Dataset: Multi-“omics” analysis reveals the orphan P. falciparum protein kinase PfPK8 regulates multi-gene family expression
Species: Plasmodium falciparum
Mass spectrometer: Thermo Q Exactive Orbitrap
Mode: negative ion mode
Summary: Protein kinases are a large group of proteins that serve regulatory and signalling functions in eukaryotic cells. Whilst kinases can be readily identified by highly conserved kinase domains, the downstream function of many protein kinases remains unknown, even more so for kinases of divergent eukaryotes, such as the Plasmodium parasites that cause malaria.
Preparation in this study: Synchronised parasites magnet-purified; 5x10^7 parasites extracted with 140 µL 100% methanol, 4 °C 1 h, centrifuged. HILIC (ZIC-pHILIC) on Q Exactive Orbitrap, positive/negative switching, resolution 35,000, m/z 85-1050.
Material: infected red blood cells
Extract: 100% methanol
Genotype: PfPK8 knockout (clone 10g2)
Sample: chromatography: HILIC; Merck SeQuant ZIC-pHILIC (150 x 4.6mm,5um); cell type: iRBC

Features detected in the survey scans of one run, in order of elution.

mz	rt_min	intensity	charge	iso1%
714.477	22.64	5.1e4	-	-
112.976	22.65	1.9e5	-	-
740.497	22.65	1.8e5	1	37
245.055	22.67	6.3e4	-	-
242.140	22.67	5.1e4	-	-
229.081	22.69	1.9e5	1	8
257.151	22.69	1.4e5	-	-
265.046	22.69	1.1e5	-	-
411.148	22.69	1.1e5	1	33
386.238	22.69	1.1e5	1	15
459.279	22.69	8.5e4	1	30
427.125	22.69	6.1e4	-	-
329.160	22.69	5.6e4	-	-
181.060	22.69	5.2e4	-	-
499.272	22.69	4.9e4	1	35
185.091	22.70	4.2e5	1	7
331.184	22.70	3.9e5	1	25
265.057	22.70	3.1e5	1	7
313.186	22.70	3.0e5	1	13
181.072	22.70	2.7e5	-	-
219.066	22.70	2.4e5	-	-
347.161	22.70	1.5e5	1	15
371.177	22.70	1.2e5	-	-
370.235	22.70	1.0e5	1	17
327.177	22.70	8.1e4	-	-
353.178	22.70	7.4e4	1	8
103.015	22.70	7.4e4	-	-
433.141	22.70	6.4e4	-	-
413.133	22.70	6.3e4	-	-
251.063	22.70	5.7e4	-	-
154.062	22.70	5.5e4	-	-
387.153	22.70	5.3e4	1	12
713.474	22.72	1.1e5	-	-
369.251	22.72	6.6e4	1	17
112.994	22.74	2.2e5	-	-
145.111	22.74	8.7e4	-	-
96.969	22.75	4.7e5	-	-
269.073	22.75	5.0e4	-	-
205.086	22.77	5.0e4	-	-
285.038	22.82	5.7e4	-	-
96.969	22.91	4.9e5	-	-
112.977	22.91	2.0e5	-	-
112.995	22.98	2.0e5	-	-
112.979	22.98	9.3e4	1	4
112.972	23.03	5.1e4	-	-
112.977	23.05	2.1e5	-	-
156.908	23.05	5.0e4	-	-
96.970	23.07	4.7e5	-	-
180.959	23.09	7.1e4	-	-
136.949	23.14	8.5e4	-	-
148.962	23.14	5.7e4	-	-
188.940	23.14	5.0e4	-	-
112.979	23.16	1.6e5	-	-
176.942	23.16	6.4e4	1	19
152.927	23.16	6.1e4	-	-
118.951	23.16	5.0e4	-	-
96.960	23.17	2.7e5	-	-
112.996	23.17	1.3e5	-	-
184.968	23.17	6.1e4	-	-
136.940	23.17	6.0e4	-	-
112.994	23.19	2.3e5	-	-
158.944	23.19	6.1e4	-	-
156.944	23.25	1.3e5	-	-
112.972	23.25	5.0e4	-	-
112.992	23.30	1.5e5	-	-
140.966	23.30	1.3e5	-	-
222.915	23.30	6.2e4	-	-
112.976	23.37	1.9e5	-	-
112.996	23.37	9.8e4	-	-
89.024	23.48	2.9e5	-	-
96.969	23.51	4.1e5	-	-
90.971	23.51	1.4e5	-	-
112.977	23.51	1.4e5	-	-
111.020	23.55	3.2e5	-	-
89.024	23.55	2.8e5	-	-
235.079	23.55	9.8e4	-	-
94.993	23.55	7.3e4	-	-
253.077	23.57	9.6e4	1	22
213.085	23.60	2.5e5	-	-
229.062	23.62	1.7e5	-	-
178.060	23.62	8.2e4	-	-
89.024	23.64	3.2e5	-	-
293.065	23.64	8.3e4	-	-
565.287	23.64	6.6e4	-	-
96.969	23.65	3.5e5	-	-
271.083	23.65	1.5e5	-	-
112.979	23.65	1.4e5	-	-
445.192	23.65	1.2e5	-	-
467.170	23.65	5.3e4	-	-
521.328	23.67	4.3e5	1	20
695.440	23.67	1.2e5	1	42
619.301	23.67	9.8e4	1	28
211.060	23.67	9.7e4	-	-
559.276	23.67	6.1e4	1	25
407.145	23.67	5.3e4	-	-
369.200	23.68	4.5e5	1	13
543.304	23.68	1.2e5	1	33
717.419	23.68	6.3e4	-	-
385.167	23.70	9.9e4	-	-
156.078	23.70	9.4e4	-	-
641.281	23.70	5.1e4	1	31
112.994	23.72	2.4e5	-	-
173.119	23.72	1.9e5	-	-
173.085	23.72	1.1e5	-	-
174.101	23.72	1.1e5	-	-
257.087	23.74	6.6e4	-	-
391.180	23.75	5.4e4	-	-
251.094	23.75	5.2e4	-	-
90.971	23.77	1.1e5	-	-
112.977	23.79	2.2e5	-	-
173.088	23.79	1.4e5	-	-
173.120	23.83	1.0e5	-	-
295.032	23.83	5.4e4	-	-
112.994	23.85	2.3e5	-	-
112.979	23.85	1.3e5	-	-
112.977	23.91	2.1e5	-	-
94.980	23.91	9.1e4	-	-
96.970	23.92	3.6e5	-	-
112.972	23.92	5.8e4	-	-
112.994	23.98	1.9e5	-	-
96.970	24.01	3.7e5	-	-
96.960	24.01	2.2e5	-	-
90.971	24.01	1.5e5	-	-
112.996	24.03	1.1e5	-	-
94.993	24.03	8.9e4	-	-
112.977	24.10	2.3e5	-	-
136.949	24.10	7.2e4	-	-
112.973	24.14	8.7e4	-	-
91.022	24.14	6.0e4	-	-
112.996	24.16	1.7e5	-	-
136.940	24.16	5.1e4	-	-
90.971	24.17	1.8e5	-	-
94.993	24.17	1.1e5	-	-
89.024	24.19	3.0e5	-	-
96.970	24.34	3.3e5	-	-
176.942	24.34	5.0e4	-	-
118.942	24.36	8.2e4	-	-
112.999	24.39	6.0e4	-	-
112.994	24.41	2.2e5	-	-
112.979	24.41	7.8e4	-	-
112.996	24.45	1.0e5	-	-
112.977	24.52	2.0e5	-	-
89.024	24.65	2.8e5	-	-
112.994	24.65	1.8e5	-	-
112.979	24.65	1.5e5	-	-
94.993	24.67	1.0e5	-	-
112.994	24.78	1.8e5	-	-
112.975	24.78	1.4e5	-	-
112.977	24.84	2.2e5	-	-
89.024	24.86	2.8e5	-	-
111.020	24.86	2.7e5	-	-
90.971	24.88	1.3e5	-	-
132.984	24.88	5.2e4	-	-
112.996	24.90	1.2e5	-	-
89.024	24.95	2.8e5	-	-
90.971	24.99	1.6e5	-	-
94.993	24.99	9.9e4	-	-
112.973	25.08	6.4e4	-	-
112.994	25.12	1.6e5	-	-
148.962	25.14	7.1e4	-	-
112.977	25.21	2.5e5	-	-
112.994	25.34	2.4e5	-	-
90.971	25.34	1.5e5	-	-
111.020	25.36	2.5e5	-	-
89.024	25.42	3.0e5	-	-
90.971	25.44	1.7e5	-	-
112.977	25.46	2.5e5	-	-
112.979	25.51	1.3e5	-	-
96.970	25.57	2.8e5	-	-
112.977	25.58	2.4e5	-	-
112.973	25.60	5.8e4	-	-
112.978	25.70	2.0e5	-	-
112.994	25.77	2.5e5	-	-
156.944	25.77	1.5e5	-	-
101.024	25.77	7.2e4	-	-
222.915	25.79	1.2e5	-	-
204.913	25.81	6.5e4	-	-
158.934	25.81	5.4e4	-	-
158.944	25.81	5.2e4	-	-
180.958	25.83	1.6e5	1	15
262.907	25.83	7.4e4	-	-
224.916	25.83	5.7e4	-	-
246.930	25.84	1.4e5	1	14
328.879	25.84	8.0e4	-	-
434.843	25.84	5.3e4	-	-
224.906	25.84	5.3e4	-	-
312.900	25.84	5.0e4	1	36
94.980	25.86	8.6e4	-	-
394.850	25.86	7.6e4	-	-
112.972	25.86	7.0e4	-	-
436.839	25.86	6.4e4	-	-
352.895	25.86	6.0e4	-	-
250.921	25.88	1.1e5	2	16
291.895	25.88	8.1e4	-	-
311.892	25.88	6.9e4	-	-
303.903	25.90	1.2e5	2	25
336.888	25.90	1.1e5	2	31
356.885	25.90	1.1e5	2	24
409.867	25.90	1.0e5	1	22
364.874	25.90	9.3e4	-	-
